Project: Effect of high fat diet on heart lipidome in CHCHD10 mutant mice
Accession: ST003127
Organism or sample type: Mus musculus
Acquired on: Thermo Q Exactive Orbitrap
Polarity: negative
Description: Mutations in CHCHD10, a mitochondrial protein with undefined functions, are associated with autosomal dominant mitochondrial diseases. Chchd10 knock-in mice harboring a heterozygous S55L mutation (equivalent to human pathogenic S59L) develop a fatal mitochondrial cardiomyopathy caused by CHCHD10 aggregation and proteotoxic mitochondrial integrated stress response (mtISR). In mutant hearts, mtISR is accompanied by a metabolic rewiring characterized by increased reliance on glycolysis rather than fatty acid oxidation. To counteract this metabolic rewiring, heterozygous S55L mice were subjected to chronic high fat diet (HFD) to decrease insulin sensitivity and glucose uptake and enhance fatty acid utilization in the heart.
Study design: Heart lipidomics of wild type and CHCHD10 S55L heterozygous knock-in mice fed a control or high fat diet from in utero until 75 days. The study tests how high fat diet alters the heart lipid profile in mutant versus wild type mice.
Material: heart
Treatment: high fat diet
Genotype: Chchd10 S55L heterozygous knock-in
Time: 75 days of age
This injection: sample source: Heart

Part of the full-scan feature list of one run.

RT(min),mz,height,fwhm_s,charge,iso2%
18.84,906.6230,2.9e6,9,1,21
18.84,801.5655,1.7e6,8,1,20
18.84,1251.7944,1.7e6,9,1,29
18.84,1516.0752,1.3e6,7,1,65
18.86,835.5304,3.0e6,16,-,-
18.86,1484.0690,2.1e6,7,1,37
18.86,1558.0816,1.6e6,10,1,-
18.86,829.5338,1.1e6,15,-,-
18.86,864.6114,8.2e5,18,-,-
18.86,1557.0676,8.1e5,11,-,-
18.86,1542.0879,7.4e5,8,1,59
18.88,840.6111,1.6e6,13,1,23
18.91,766.5394,6.3e8,11,1,13
18.91,1534.0844,2.8e7,8,1,51
18.91,834.5271,5.4e6,16,-,-
18.91,1235.7991,3.3e6,10,1,34
18.91,1556.0602,7.4e5,13,-,-
18.93,880.6070,5.3e7,11,1,17
18.93,792.5541,3.6e7,10,1,13
18.93,1560.0980,3.5e6,9,1,47
18.93,777.6101,1.2e6,13,1,18
18.95,736.5301,1.9e6,10,1,23
18.95,836.5337,7.7e5,17,-,-
18.97,1578.1463,4.6e6,10,1,50
18.99,856.6071,7.2e7,10,1,16
18.99,762.5704,1.3e6,10,1,-
19.01,924.5960,1.8e6,11,1,16
19.05,818.5927,5.4e6,9,1,15
19.05,788.5809,4.3e6,9,1,6
19.05,789.6131,3.5e6,9,1,18
19.05,838.5961,2.0e6,10,1,-
19.05,1233.7334,1.1e6,9,1,-
19.07,868.6064,2.7e6,8,1,16
19.11,1510.0838,3.2e6,10,1,53
19.11,1555.1504,1.7e6,8,1,24
19.13,810.5269,4.7e6,14,1,15
19.13,1528.1273,1.1e6,14,1,54
19.13,805.5316,8.0e5,8,1,-
19.14,742.5398,4.0e8,11,1,12
19.14,1486.0849,1.5e7,9,1,45
19.16,1280.0507,1.3e6,8,1,36
19.18,582.5102,2.0e7,9,1,8
19.18,1518.0893,1.2e7,8,1,53
19.18,599.5006,4.4e6,13,1,9
19.18,800.5589,1.6e6,10,1,-
19.18,742.4499,8.3e5,10,-,-
19.18,572.4818,7.2e5,13,1,43
19.20,774.5441,1.9e8,10,1,13
19.20,750.5438,3.7e7,10,1,-
19.20,1550.0946,2.8e6,8,1,67
19.20,1494.0894,2.7e6,8,1,42
19.20,764.5823,2.5e6,10,1,-
19.20,804.5504,2.4e6,9,1,12
19.20,1526.0950,1.2e6,8,1,-
19.20,815.6303,9.5e5,11,1,-
19.20,1542.0833,8.4e5,10,1,-
19.22,790.5958,3.4e6,11,1,15
19.22,780.5535,1.1e6,15,1,22
19.24,842.5315,2.3e6,10,1,-
19.30,840.6124,1.4e6,9,1,16
19.32,844.6073,7.8e6,10,1,15
19.32,625.5161,3.4e6,9,1,11
19.32,598.4976,8.6e5,7,-,-
19.32,950.6095,8.3e5,9,1,15
19.34,882.6228,3.2e7,10,1,17
19.34,608.5260,8.7e6,10,1,8
19.34,1536.0992,1.3e6,10,-,-
19.34,1568.1034,1.2e6,7,1,-
19.35,818.5695,1.8e6,10,1,16
19.35,1209.7336,8.8e5,16,1,-
19.35,906.6241,6.7e5,10,1,-
19.37,865.5800,9.3e5,13,1,-
19.39,792.5550,2.9e8,10,1,14
19.39,1586.1148,7.0e6,9,1,53
19.39,1537.1033,1.4e6,13,1,-
19.39,1560.0987,6.7e5,11,1,-
19.41,860.5424,4.8e6,13,1,16
19.43,762.5444,1.1e6,10,1,-
19.43,754.5652,7.7e5,10,1,-
19.43,855.5505,7.3e5,10,1,16
19.45,1562.1135,2.0e6,8,1,56
19.45,1249.8147,1.6e6,10,1,34
19.47,768.5548,3.5e7,10,1,13
19.47,836.5433,9.0e5,9,1,26
19.53,1544.1045,1.4e6,7,1,54
19.53,730.5395,1.3e6,9,1,16
19.53,674.5125,1.0e6,8,1,10
19.55,1185.7346,6.5e7,9,1,28
19.55,780.5543,4.2e6,9,1,15
19.55,818.5324,2.1e6,9,1,15
19.55,1207.7158,1.2e6,9,1,-
19.57,750.5444,1.1e8,9,1,13
19.57,700.5287,1.1e7,9,1,11
19.57,1502.0947,1.3e6,7,1,54
19.57,962.6782,8.2e5,10,1,19
19.58,1528.1105,7.2e5,9,1,-
19.58,1512.1362,6.7e5,7,1,38
19.60,776.5598,3.0e7,10,1,-
19.60,806.5921,2.1e7,9,1,14
19.62,1538.1522,4.0e6,7,1,48
19.62,1564.1659,1.6e6,8,1,38
19.64,822.5795,2.3e6,11,1,46
19.66,832.6077,3.1e8,10,1,15
19.66,900.5951,4.6e6,13,1,16
19.66,772.5846,2.7e6,10,1,16
19.66,849.5967,2.5e6,14,1,18
19.66,208.1543,7.5e5,11,-,-
19.72,1591.2376,1.7e6,9,1,51
19.72,842.5901,7.9e5,15,-,-
19.74,803.6287,4.1e7,10,1,14
19.74,743.6032,9.9e5,9,1,14
19.74,871.6151,8.9e5,11,1,-
19.74,584.5263,7.4e5,10,1,-
19.76,855.6593,1.0e7,11,1,15
19.76,1582.1774,1.3e6,8,1,55
19.78,794.5706,5.6e7,10,1,13
19.78,756.5549,3.6e6,10,1,14
19.81,858.6227,3.6e7,13,1,16
19.81,818.5703,2.2e6,12,1,-
19.81,862.5576,1.3e6,13,1,20
19.81,788.5613,1.1e6,9,1,-
19.83,726.5445,2.8e7,10,1,11
19.83,829.6446,1.0e7,12,1,14
19.83,779.5791,3.1e6,10,1,5
19.83,1211.7504,2.4e6,14,1,29
19.83,926.6103,1.1e6,15,1,18
19.83,764.5596,9.8e5,12,1,-
19.87,581.5263,4.4e7,9,1,8
19.87,596.5259,1.7e6,9,1,-
19.89,598.5164,1.5e7,12,1,8
19.89,649.5139,2.2e6,10,1,12
19.89,875.6132,8.4e5,14,1,-
19.91,571.4976,3.1e6,10,1,33
19.95,802.5763,1.6e6,9,1,-
19.95,1263.8308,1.5e6,9,1,33
19.99,806.5671,1.6e6,8,1,16
20.01,776.5602,4.3e7,9,1,-
20.01,844.5475,2.2e6,8,1,16
20.03,718.5398,2.5e6,10,1,11
20.03,729.5642,8.7e5,10,1,-
20.06,1522.1209,8.9e5,8,1,51
20.08,820.5846,8.6e5,12,1,-
20.10,744.5555,7.7e7,10,1,12
20.10,812.5427,3.6e6,12,1,13
20.10,1490.1162,1.4e6,8,1,46
20.10,807.5494,7.5e5,9,1,14
20.14,875.6861,1.8e6,10,1,17
20.14,829.5336,6.9e5,13,-,-
20.18,764.5600,9.0e5,10,1,-
20.20,770.5709,8.2e6,14,1,13
20.20,805.6440,1.2e6,11,1,12
20.22,846.6235,3.2e6,11,1,15
20.22,884.6389,1.2e6,11,-,-
20.26,800.6263,1.3e6,9,1,14
20.26,849.6701,1.0e6,11,1,12
20.28,1187.7507,1.2e7,21,1,28
20.28,817.6452,1.0e7,9,1,14
20.28,1209.7328,1.2e6,11,1,-
20.28,885.6366,9.9e5,13,1,14
20.30,828.5921,1.3e6,8,1,-
20.38,778.5761,3.3e7,9,1,-
20.38,802.5759,1.5e7,10,1,-
20.38,1213.7667,3.5e6,21,1,28
20.38,870.5635,8.9e5,10,1,-
20.40,843.6602,4.6e6,13,1,17
20.40,792.6127,1.3e6,10,1,13
20.41,846.5633,2.1e6,10,1,-
20.47,610.5419,3.8e7,9,1,9
20.47,678.5293,1.1e6,9,1,9
20.49,627.5318,2.5e7,9,1,9
20.49,600.5134,9.2e6,9,1,31
20.49,564.5350,9.4e5,9,1,9
20.51,820.5868,1.0e6,9,1,-
20.59,653.5478,1.1e7,9,1,10
20.59,780.5901,6.2e6,12,1,14
20.59,626.5290,3.4e6,8,-,-
20.61,636.5575,1.4e7,10,1,10
20.61,796.5864,1.2e6,9,1,15
20.61,758.5711,7.6e5,9,1,15
20.63,990.7106,9.9e5,9,1,20
20.67,702.5447,2.7e6,9,1,30
20.67,804.5920,2.6e6,15,1,-
20.69,857.6757,4.7e7,10,1,16
20.69,778.5760,1.5e7,10,1,-
20.69,728.5604,1.0e7,10,1,-
20.69,860.6389,5.1e6,13,1,16
20.69,925.6634,3.1e6,9,1,17
20.69,874.6651,2.3e6,10,1,16
20.69,847.6454,1.0e6,8,-,-
20.69,688.5889,1.0e6,12,1,14
20.71,834.6235,4.1e6,10,1,14
20.71,797.6486,9.2e5,10,1,13
20.78,846.6678,7.1e5,8,1,-
20.80,831.6608,6.2e7,9,1,15
20.80,848.6498,3.4e6,13,1,16
20.80,821.6323,1.4e6,11,1,37
20.80,771.6330,1.3e6,9,1,11
20.82,899.6477,4.0e6,12,1,18
20.86,730.5720,1.3e6,20,1,12
20.88,781.5951,1.2e6,12,1,-
